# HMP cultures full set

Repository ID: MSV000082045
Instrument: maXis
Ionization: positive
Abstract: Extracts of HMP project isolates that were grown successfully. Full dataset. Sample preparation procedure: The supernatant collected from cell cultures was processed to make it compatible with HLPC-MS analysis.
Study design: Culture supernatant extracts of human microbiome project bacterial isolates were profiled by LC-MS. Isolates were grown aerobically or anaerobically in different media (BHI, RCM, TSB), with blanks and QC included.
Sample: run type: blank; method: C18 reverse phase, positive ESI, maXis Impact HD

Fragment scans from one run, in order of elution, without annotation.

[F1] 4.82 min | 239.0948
239.0915 999
183.1158 197
193.0889 197
159.1264 187
227.1214 148
205.0588 138
164.0610 128
144.0928 123
159.0062 123
136.0887 118
173.1160 113
131.9483 108
225.0277 108
210.2124 103
207.0517 98
132.9615 89
165.0613 74
149.0419 64
203.1607 59

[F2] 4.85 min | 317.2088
317.2118 999
216.9998 150
150.1027 116
294.0204 109
207.0301 95
237.0781 89
186.9229 85
225.0253 82
125.0984 78
171.1156 78
278.9729 75
116.0540 68
206.9698 68
189.0889 61
210.0652 61
269.1625 61
140.8990 55
261.0759 55
204.9243 48
209.8662 48
106.0789 37

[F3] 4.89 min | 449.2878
449.2889 999
223.0639 200
225.0426 87
429.0922 75
226.0473 64
227.0232 59
360.0271 52
167.0536 51
207.0287 46
359.0294 43
431.0881 43
224.0652 28
149.0439 25
430.0906 25
356.1501 23
215.9971 22
321.1399 22
130.9913 21
209.0396 21
414.2301 21
209.0057 20
333.8995 20
375.2601 20
405.2618 20
264.9817 20
267.1214 20
191.0040 18
228.0153 17

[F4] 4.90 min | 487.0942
487.0912 999
485.1055 120
167.0209 68
80.9483 66
385.7514 66
132.1010 64
376.0197 60
140.8878 56
307.0044 56
89.0596 53
318.0275 53
410.9199 53
128.9855 51
179.1089 51
359.0435 51
397.9993 51
149.0949 49
370.8398 49
417.0315 49
271.9249 47
405.4474 47
364.9972 45
263.1827 43
348.8219 43
389.9360 43
451.2180 43
277.2135 41
378.9279 41

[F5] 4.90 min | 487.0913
487.0939 999
485.1231 40
123.0791 31
466.2395 29
471.3449 28
252.0302 27
115.0731 26
227.1839 26
117.9986 26
253.8990 26
301.1258 26
414.7928 26
85.1016 25
195.9676 25
484.3219 25
165.0906 24
229.9278 23
287.0871 23
403.4919 23
133.9872 22
447.0822 22
150.9490 20
165.0719 20
353.0785 20
360.2137 19
405.9302 19
253.0572 18
289.1942 18

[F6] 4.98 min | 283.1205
225.0427 999
209.0124 309
223.0654 292
224.0698 153
226.0465 131
227.0410 119
241.0792 107
171.0778 97
121.0997 92
243.0826 92
191.0032 90
154.9434 73
187.1700 70
113.0602 68
97.0609 63
237.1346 63
137.0067 61
208.0034 61
225.9543 61
194.9451 58
83.0874 53
98.0669 53
133.0892 53
150.0701 53
228.0062 53
242.0678 51
245.0795 49
177.1144 46

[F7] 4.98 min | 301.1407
301.1440 999
203.0685 131
83.0211 85
228.1020 79
277.1079 79
162.9692 66
137.0622 63
172.9832 63
191.0650 63
249.9949 63
173.0950 60
74.9331 57
208.9470 57
230.9308 57
241.0751 55
269.9624 55
192.0215 52
299.1429 52
285.0054 49
131.0014 47
281.1791 47
299.2032 47
296.1480 41
217.0804 38
276.9327 38
149.0125 36
245.2074 33

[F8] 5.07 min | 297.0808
283.0302 999
266.9977 481
225.0434 330
227.0221 330
228.9990 225
285.0327 148
281.0477 143
226.0425 141
207.0432 131
75.0319 109
191.0042 109
250.9801 106
267.9998 104
295.1107 101
282.0584 99
83.0850 89
265.0184 89
209.0174 86
171.1414 84
268.9975 81
286.0293 81
119.0837 79
125.0877 79
248.9914 79
197.0097 76
238.1569 76
239.0396 76
185.1077 74

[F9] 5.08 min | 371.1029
355.0718 999
285.0089 925
91.0579 759
268.9868 403
267.0020 307
299.0645 261
286.0125 181
303.0228 141
331.3440 141
227.0232 129
270.9772 120
198.9761 117
283.0288 117
357.0768 117
356.0745 114
164.9919 108
226.0466 105
194.9134 101
301.1525 98
252.0115 95
275.1910 95
355.2100 95
206.9944 92
95.0138 89
81.0771 86
267.9987 86
272.9543 86
182.9591 83

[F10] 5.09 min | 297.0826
267.0022 999
225.0432 865
283.0318 855
248.9914 422
268.9990 403
268.0018 373
227.0204 308
205.0189 303
226.0416 263
224.0345 253
265.0239 249
209.0174 244
285.0260 244
284.0341 234
213.0043 214
194.9990 209
250.9938 204
230.9791 164
235.1299 159
286.0348 159
196.9781 144
175.0289 139
207.0321 139
281.0483 139
295.1506 134
160.9541 129
229.0025 129
150.0983 124

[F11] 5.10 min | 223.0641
223.0663 999
207.0339 623
209.0127 623
177.0533 396
149.0220 310
191.0072 215
137.0059 208
210.0145 196
192.0037 141
180.9723 137
133.0112 129
165.0688 125
200.0052 125
217.0008 125
151.0221 121
172.9386 118
158.9671 114
182.9574 114
189.9766 106
121.0311 98
140.9623 98
169.0381 98
164.9878 94
116.0655 90
208.0775 90
95.0507 86
159.9745 86
216.9675 86

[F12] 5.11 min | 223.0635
149.0252 999
209.0151 820
155.0166 434
84.9624 415
177.0542 358
91.0568 339
178.9992 330
191.0057 311
75.0250 302
207.0323 283
194.9818 273
172.0018 264
219.0578 264
186.9839 245
174.9761 236
180.9870 236
182.9833 226
184.9900 226
188.9753 207
121.0208 170
158.9633 170
192.9801 170
151.0515 151
177.9529 151
220.9692 151

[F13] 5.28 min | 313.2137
313.2131 999
121.9593 62
311.1955 57
308.9487 54
125.0827 51
157.0290 45
308.9177 45
80.9512 44
249.0257 44
311.1029 40
291.0725 39
135.1303 35
163.0359 35
214.0865 35
98.9751 34
295.2311 34
251.1185 32
150.9634 30
127.1138 29
268.3048 27
294.9636 24
266.9012 20

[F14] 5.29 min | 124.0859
124.0882 999
88.0219 203
80.0497 151
84.9609 130
100.0227 100
83.0608 76

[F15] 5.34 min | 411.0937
411.0945 999
288.1155 197
393.3777 102
123.1143 90
252.0060 87
349.9464 87
347.3793 84
257.9817 81
339.6626 81
256.9560 75
297.0664 75
372.8801 75
335.1377 70
143.0347 64
195.0989 64
265.0604 64
167.0137 61
328.9305 61
222.1196 58
239.0626 58
302.0539 58
224.0268 55
227.0401 55
275.1506 55
131.0037 52
351.1880 52
401.2607 52
331.2152 49

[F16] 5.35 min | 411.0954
411.0927 999
311.1186 127
348.0210 110
304.9737 103
205.0401 100
100.9785 96
221.9897 96
228.1219 96
161.0537 93
339.1313 93
327.1353 83
353.2849 83
391.3551 83
191.1454 79
234.8709 79
274.8848 79
115.0707 76
335.8678 72
146.0686 69
342.1042 69
353.1592 65
409.1420 65
283.0281 62
366.8162 62
219.0457 59
364.8736 59
409.1797 52
197.1167 48

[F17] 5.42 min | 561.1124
561.1132 999
559.1335 69
136.9401 55
498.4937 53
287.0433 49
338.9889 45
538.0056 45
501.9643 44
265.1129 42
387.0609 38
329.9641 34
306.9383 33
211.8534 31
421.0731 31
377.4312 29
436.0004 29
447.9975 29
331.0310 26
283.0303 25
300.0695 25
508.4882 25
553.2054 25
120.9790 24
411.9719 24
461.4376 24
505.3135 24
157.0872 23
265.0841 23

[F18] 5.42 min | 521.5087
225.0429 999
223.0603 764
226.0409 543
453.9491 321
207.0340 204
498.9955 204
451.5006 195
299.0595 161
169.0326 156
275.1345 148
224.0617 135
162.9731 130
228.9561 130
174.9814 126
229.9389 126
241.0289 122
209.0424 117
301.1384 117
335.1132 117
503.8816 117
381.1309 113
123.1185 104
297.2474 104
321.1635 104
443.3064 104
221.0848 100
342.0249 100
188.9556 96

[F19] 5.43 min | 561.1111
561.1136 999
559.1368 56
176.1573 52
85.0271 46
510.0047 46
175.9614 42
239.8603 42
217.0587 40
472.8811 40
224.0684 39
375.1593 36
297.0647 35
302.0775 35
395.9760 35
448.8528 35
539.8534 35
80.9430 33
336.7759 33
419.2700 33
445.8961 33
457.1602 33
547.8881 33
260.1956 32
304.0648 32
261.1107 30
316.9797 30
321.2680 30
499.4939 30

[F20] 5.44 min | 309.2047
309.2049 999
257.1129 152
307.1843 152
249.9946 139
269.9570 134
83.0713 130
189.0081 130
203.1752 121
231.0105 121
158.0198 107
251.1234 107
202.9970 103
217.9963 103
192.0686 90
229.2000 90
269.0311 90
136.9552 85
247.1417 85
287.0394 85
244.9818 81
275.1648 81
193.1601 76
271.1804 76
289.1377 76
253.1337 72
258.1071 72
274.1102 72
307.1068 72

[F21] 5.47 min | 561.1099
561.1104 999
559.1322 90
285.0142 64
507.4937 59
211.9746 53
378.7956 51
361.8892 44
513.1773 43
376.0352 41
471.9997 40
182.9686 36
211.0137 36
315.2162 34
265.1054 33
400.9781 33
416.9022 33
375.1736 31
379.1775 31
548.0061 31
159.0054 30
297.0989 29
448.8261 29
557.1179 29
238.9482 27
518.9797 27
192.0120 26
242.9976 26
392.7912 26

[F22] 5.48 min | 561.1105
561.1101 999
559.1100 19
227.0394 14
209.0252 10
548.4955 10
473.8991 8
144.0764 8
284.8769 8
548.7158 8
161.9984 7
194.1057 7
249.3000 7
546.4086 7
217.8847 7
225.0664 7
299.0617 7
459.9892 7
327.0771 7
548.5335 7
351.4067 6
416.9871 6
80.9482 6
155.8815 6
539.0111 6
222.0066 5
300.0576 5
306.0076 5
435.0002 5

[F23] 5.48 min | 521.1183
225.0445 999
223.0638 778
299.0625 724
300.0609 252
227.0237 190
301.0630 176
227.0402 146
224.0652 121
283.0294 114
207.0322 105
281.0516 101
226.0459 85
267.0023 85
209.0113 81
210.0140 67
282.0487 60
297.0808 56
507.4993 52
268.9926 42
149.0437 40
191.0053 37
503.1039 37
265.0181 36
516.5060 35
229.0070 33
208.0341 32
302.0712 31
223.0261 31

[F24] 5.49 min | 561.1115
561.1100 999
223.0626 10
295.7977 8
225.0653 7
227.0431 7
226.0442 6

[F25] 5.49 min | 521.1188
225.0425 999
299.0627 967
223.0638 909
300.0631 208
224.0674 193
209.0105 163
283.0327 111
227.0424 110
281.0505 107
301.0573 101
226.0437 98
207.0357 79
191.0029 74
227.0196 65
267.0027 63
297.0773 52
498.4939 35
265.0240 34
167.0579 30

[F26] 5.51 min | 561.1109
561.1108 999
223.0642 13
301.0563 11
300.0757 8
226.0395 7
498.9895 7
227.0449 6
323.0076 6
507.5075 6
299.0733 6
329.0077 6
336.0818 5
225.0725 5
436.8004 5
550.7277 5

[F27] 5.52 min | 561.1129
561.1115 999
559.1313 47
210.0295 22
223.0611 20
226.0458 18
324.1538 18
513.4754 17
121.0294 16
499.0928 15
558.1635 15
362.0605 15
225.0545 14
491.0768 14
375.3270 13
498.4898 13
502.5550 13
133.0231 13
376.0643 12
377.1960 12
301.0543 11
237.1006 11
459.1411 11
516.0448 11
517.3403 11
526.9485 11
335.2013 10
374.0232 10
405.9185 10

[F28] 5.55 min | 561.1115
561.1117 999
559.1613 39
401.4592 28
332.9722 26
322.0096 25
235.1293 23
268.8925 23
277.1322 23
513.1891 22
347.0891 22
129.0755 21
276.7681 21
420.9840 20
355.0657 19
279.1213 18
312.2252 18
357.0672 18
559.2904 18
127.0357 18
232.8518 18
327.1602 18
402.9877 18
422.9772 17
462.2838 17
274.3041 16
89.0567 15
279.1967 15
286.9922 15

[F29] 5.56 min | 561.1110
477.0983 999
288.8145 947
385.9905 947
558.4469 893
506.9107 867
113.9858 841
80.9498 736
175.1460 736
219.0691 736
253.1568 710
559.1434 710
350.9412 683
451.8924 683
317.1100 657
436.9359 657
323.9884 631
489.1783 631
223.0633 605
440.8280 605
501.7085 605
148.9846 578
229.0424 578
232.8080 578
311.2568 552
397.0556 552
435.8707 552
454.9218 552
494.9559 552

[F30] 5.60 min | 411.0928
411.0957 999
300.9248 188
409.2241 170
326.1517 156
342.9997 151
299.1727 137
372.9807 137
118.0251 124
181.0934 124
274.8161 119
298.9822 110
123.1175 96
237.0564 96
296.9297 92
309.0182 92
162.0337 87
175.0249 87
237.9705 82
370.8824 82
189.0190 78
283.8618 78
335.9447 73
338.0108 73
365.8438 73
225.1083 69
319.0686 69
111.0664 64
140.9883 55

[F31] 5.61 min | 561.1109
561.1113 999
498.5001 36
559.1323 26
444.0598 20
449.1463 20
520.5549 20
487.1949 19
299.1205 16
540.5092 16
216.0042 15
301.1447 15
462.9670 14
469.4672 14
544.1286 14
80.9464 14
283.7688 14
309.7857 14
362.8648 14
269.1428 13
319.1537 13
554.9040 13
227.0570 12
305.1332 12
466.0103 12
291.1489 11
308.9814 11
360.9799 11
364.8211 11

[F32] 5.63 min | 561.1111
561.1115 999
225.0473 14
289.0435 12
226.0364 11
299.0565 11
357.0723 10
248.9458 10
268.8773 10
504.9081 9
531.9951 9
499.1392 8
99.9867 7
284.0041 7
559.1357 7
484.9158 7
220.0306 6
227.0363 6
348.9208 6
509.2309 6
286.0134 6
386.8803 6
424.9652 6
458.9958 6
223.0614 6
243.0258 6
358.0547 6
388.9762 6
469.1764 6

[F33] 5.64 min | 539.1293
225.0441 999
223.0646 793
299.0615 613
355.0687 411
227.0233 217
226.0418 204
357.0691 153
224.0626 145
356.0749 144
300.0622 129
207.0297 120
301.0578 110
281.0526 109
167.0569 81
209.0120 81
507.4998 75
285.0061 63
498.4912 59
373.0721 54
297.0876 53
229.0216 50
197.0391 49
245.9368 49
286.0161 46
267.0003 44
196.9755 41
451.4914 39
210.0090 38

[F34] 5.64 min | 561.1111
561.1115 999
227.0446 17
225.0464 12
559.1243 10
224.9505 9
223.0654 9
195.0348 8
407.4209 8
400.9909 7
256.0917 6
192.0333 6
315.1184 6
401.9398 6
269.9966 6
391.7734 6
236.9171 6
306.8921 6
537.9940 6
209.0157 5

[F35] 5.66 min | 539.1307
498.4935 999
223.0639 714
225.0431 697
299.0614 638
507.4984 302
355.0728 239
300.0641 230
451.4949 160
297.0812 147
395.4634 140
281.0525 131
227.0444 129
509.9996 125
356.0677 112
224.0636 110
503.1069 107
301.0443 99
91.0555 94
507.4456 94
357.0655 90
369.9359 85
227.0231 83
453.9843 81
507.9942 79
160.9901 77
430.0982 75
288.9216 72
208.0270 70

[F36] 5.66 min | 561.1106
561.1066 999
225.0527 98
412.9397 82
559.1301 65
498.5035 51
244.9442 46
400.8887 46
112.9807 44
130.9711 44
287.8936 44
519.9680 44
223.0550 43
279.1619 43
328.0811 43
101.0056 39
280.0098 38
386.0898 38
541.0212 36
258.8178 35
267.7059 35
318.9682 35
287.0117 33
445.0698 33
487.1497 33
83.0512 32
387.2655 32
185.0067 30
300.0542 30

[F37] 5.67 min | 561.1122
561.1127 999
559.1243 149
453.6868 74
246.9223 62
82.9335 54
468.1471 49
85.0674 47
519.4955 47
531.4966 47
177.9065 45
262.9906 42
238.1522 40
288.8416 40
438.1271 40
190.8546 39
254.9299 39
281.1427 39
178.9952 37
287.1525 37
304.9633 37
355.2165 37
525.2164 37
179.1093 35
174.9017 34
193.0082 34
205.0040 34
319.1935 34
334.3831 34

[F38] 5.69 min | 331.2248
331.2267 999
329.1691 170
190.0750 142
158.0416 122
148.1244 115
153.0603 115
223.9962 111
315.2128 107
283.0614 91
316.2380 91
306.9687 87
218.9488 79
219.0966 75
166.9669 71
205.1215 71
133.0409 67
135.0618 67
286.8870 67
268.9482 63
115.9888 59
170.9383 55
209.0323 55
273.1493 55
76.9299 51
329.2414 51

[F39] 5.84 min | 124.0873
124.0883 999
81.0166 62
122.0418 60
79.0526 55
96.0821 45
109.0287 45

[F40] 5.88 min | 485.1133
485.1137 999
227.0416 14
344.0232 12
303.0421 12
139.0168 11
301.0805 11
274.1476 11
302.0546 10
305.9350 10
388.0420 10
401.3319 10
367.2447 10
200.9848 9
316.8375 9
224.0666 9
246.8938 9
299.0847 9
337.1039 9
421.9911 9
483.1449 8
225.0919 8
319.0905 8
358.0468 8
371.9255 8
430.9039 8
141.0921 7
277.1411 7
349.9703 7

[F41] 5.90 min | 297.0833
283.0336 999
266.9986 794
281.0500 549
209.0124 497
225.0466 453
282.0493 271
265.0174 269
251.0464 263
268.9968 222
207.0313 205
178.9635 182
191.0014 179
229.0036 159
192.9777 133
267.9998 130
227.0186 115
192.0036 101
223.0243 101
248.9891 101
129.0593 98
194.9927 98
284.0252 98
178.9971 95
243.2061 90
191.9296 87
245.0394 87
169.0373 78
211.0075 78

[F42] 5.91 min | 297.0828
266.9998 999
283.0315 938
225.0439 801
281.0518 511
209.0119 360
227.0242 353
265.0193 297
284.0317 288
268.0006 273
251.0467 194
223.0265 149
248.9897 149
285.0242 138
269.0005 133
282.0523 130
229.0047 114
249.9861 102
207.0308 98
91.0590 96
192.9839 92
229.9994 89
194.9946 85
190.9986 84
226.0454 79
213.0094 64
266.0127 59
245.0336 55
196.9706 53

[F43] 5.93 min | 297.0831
283.0327 999
266.9996 945
225.0434 668
281.0499 319
209.0124 288
284.0305 242
227.0224 223
265.0217 199
248.9902 158
267.9984 149
268.9989 144
229.0042 130
191.0033 126
285.0286 126
210.9915 111
282.0585 110
223.0273 104
226.0414 81
207.0322 71
91.0543 69
251.0488 68
221.0107 64
193.9806 63
224.0246 61
205.0127 61
191.9987 60
297.0828 53
228.0224 46

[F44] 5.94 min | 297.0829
283.0301 999
266.9997 737
225.0457 369
281.0509 338
223.0282 259
268.0022 255
285.0247 216
209.0098 207
191.0038 194
227.0262 186
265.0166 185
226.0466 161
91.0587 152
284.0340 144
248.9920 140
229.0049 138
251.0439 112
282.0492 104
249.9895 101
207.0336 91
197.0109 79
169.0375 77
225.0203 76
269.0038 73
281.0809 71
205.0125 58
231.0507 57
75.0205 55

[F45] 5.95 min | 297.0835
227.0236 999
267.0024 755
283.0310 650
225.0408 634
281.0569 479
209.0102 471
295.1511 390
248.9920 382
251.0381 382
265.0154 292
282.0486 292
166.0600 268
226.0442 227
263.2446 227
123.0752 219
213.0058 219
252.0460 219
81.0317 211
161.0235 211
163.9333 211
194.9928 211
221.0095 203
109.0998 195
237.0711 195
268.0007 195
284.9739 195
285.0100 195
205.0106 187

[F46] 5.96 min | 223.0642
223.0629 999
207.0332 746
209.0112 469
149.0167 333
210.0251 333
119.0854 321
133.0040 185
199.9922 185
127.0730 179
175.9737 179
155.9746 154
162.0844 154
183.0002 148
163.0963 142
128.0600 123
214.9826 123
159.9487 117
177.0465 117
123.9406 111
155.0199 105
188.9683 105
200.9758 105
80.9469 99
169.9430 99

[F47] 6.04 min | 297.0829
266.9996 999
283.0289 719
209.0103 462
281.0486 440
83.0876 434
227.0164 377
229.0093 308
223.0300 263
225.0468 245
226.0477 240
91.0556 234
162.9676 228
230.0457 211
276.9984 194
283.9888 194
293.0219 194
205.0714 188
295.1971 183
97.0669 171
238.1890 171
254.9121 171
295.1275 171
200.0792 160
237.1482 154
248.9905 154
161.0001 143
194.9953 143
249.9911 143

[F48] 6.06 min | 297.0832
283.0293 999
225.0444 823
281.0446 584
267.0167 500
267.0023 443
209.0152 408
295.1143 338
285.0277 295
192.0017 260
228.9375 260
158.0234 246
123.0789 232
83.0817 225
101.0585 225
166.8622 225
201.0719 225
249.8967 225
268.0030 225
123.0539 204
99.1175 197
125.0952 197
228.0200 197
282.0616 197
149.1024 190
257.2508 190
137.0636 183
280.9873 183
284.0323 176

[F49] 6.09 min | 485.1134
485.1135 999
483.2206 37
374.0987 32
243.2798 29
331.2094 28
250.1336 26
358.0753 26
225.0459 25
146.0866 24
270.9407 24
299.0871 24
339.9172 24
483.1473 23
175.9078 22
210.1227 22
211.9421 22
240.1286 21
229.0037 20
236.0877 19
256.7996 18
263.0330 18
325.1611 18
331.2437 18
342.9817 17
380.2271 17
357.9984 15
413.0950 15
415.2136 15

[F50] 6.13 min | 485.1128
485.1132 999
421.0261 44
272.8433 33
359.0248 32
260.1446 30
224.0663 27
246.9699 27
265.1159 26
375.4118 25
405.8825 24
483.1122 24
287.2024 23
478.0194 23
97.9940 23
168.9789 23
182.0129 23
252.9622 23
176.0335 22
197.9371 22
205.0892 21
271.9292 21
358.0549 21
421.9497 21
290.3230 19
357.0053 19
399.9237 19
419.1034 19
459.0968 19

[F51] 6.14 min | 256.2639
256.2663 999
102.0927 109
158.1526 98
115.0753 94
168.9866 94
163.1556 87
169.1037 76
171.9861 76
177.1358 76
239.1497 69
131.9946 51
144.1407 40
